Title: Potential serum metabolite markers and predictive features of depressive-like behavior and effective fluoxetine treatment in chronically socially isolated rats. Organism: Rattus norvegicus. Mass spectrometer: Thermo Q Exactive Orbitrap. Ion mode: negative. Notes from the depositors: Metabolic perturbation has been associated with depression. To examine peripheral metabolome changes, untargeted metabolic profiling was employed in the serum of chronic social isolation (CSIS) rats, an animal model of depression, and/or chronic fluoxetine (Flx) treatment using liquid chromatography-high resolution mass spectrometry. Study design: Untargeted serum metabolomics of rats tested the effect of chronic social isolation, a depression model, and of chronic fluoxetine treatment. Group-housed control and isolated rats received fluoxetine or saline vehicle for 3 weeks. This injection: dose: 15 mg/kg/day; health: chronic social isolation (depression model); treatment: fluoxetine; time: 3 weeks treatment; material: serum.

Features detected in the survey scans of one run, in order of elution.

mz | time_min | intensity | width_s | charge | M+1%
293.049 | 8.58 | 5.6e4 | 20 | - | -
457.236 | 8.58 | 5.4e4 | 26 | 1 | 26
275.054 | 8.58 | 5.4e4 | 13 | - | -
297.084 | 8.58 | 4.4e4 | 13 | - | -
292.140 | 8.58 | 4.3e4 | 36 | - | -
204.125 | 8.58 | 4.1e4 | 20 | - | -
277.073 | 8.58 | 3.4e4 | 30 | - | -
236.106 | 8.58 | 2.2e4 | 30 | - | -
221.067 | 8.58 | 2.1e4 | 20 | - | -
89.008 | 8.58 | 2.0e4 | 20 | - | -
362.875 | 8.58 | 2.0e4 | 33 | - | -
311.169 | 8.58 | 1.6e4 | 23 | - | -
117.021 | 8.63 | 4.3e5 | 26 | - | -
133.015 | 8.63 | 3.9e5 | 36 | - | -
140.011 | 8.63 | 3.6e5 | 10 | - | -
128.934 | 8.63 | 2.6e5 | 43 | - | -
310.150 | 8.63 | 2.3e5 | 10 | - | -
144.047 | 8.63 | 2.0e5 | 13 | - | -
245.043 | 8.63 | 1.9e5 | 13 | - | -
190.052 | 8.63 | 1.8e5 | 13 | - | -
116.930 | 8.63 | 1.3e5 | 36 | - | -
146.062 | 8.63 | 9.6e4 | 13 | - | -
223.040 | 8.63 | 9.1e4 | 10 | - | -
230.997 | 8.63 | 7.8e4 | 20 | - | -
161.010 | 8.63 | 6.3e4 | 16 | - | -
247.040 | 8.63 | 6.2e4 | 19 | - | -
96.010 | 8.63 | 6.0e4 | 30 | - | -
157.016 | 8.63 | 5.3e4 | 13 | - | -
162.895 | 8.63 | 5.3e4 | 23 | - | -
130.931 | 8.63 | 4.9e4 | 36 | - | -
160.045 | 8.63 | 4.6e4 | 16 | - | -
78.919 | 8.63 | 4.1e4 | 20 | - | -
180.880 | 8.63 | 3.5e4 | 20 | - | -
103.005 | 8.63 | 3.4e4 | 33 | - | -
131.047 | 8.63 | 3.4e4 | 36 | - | -
265.148 | 8.63 | 3.2e4 | 20 | - | -
433.236 | 8.63 | 3.2e4 | 36 | - | -
172.026 | 8.63 | 2.9e4 | 16 | - | -
125.026 | 8.63 | 2.8e4 | 39 | - | -
166.015 | 8.63 | 2.4e4 | 26 | - | -
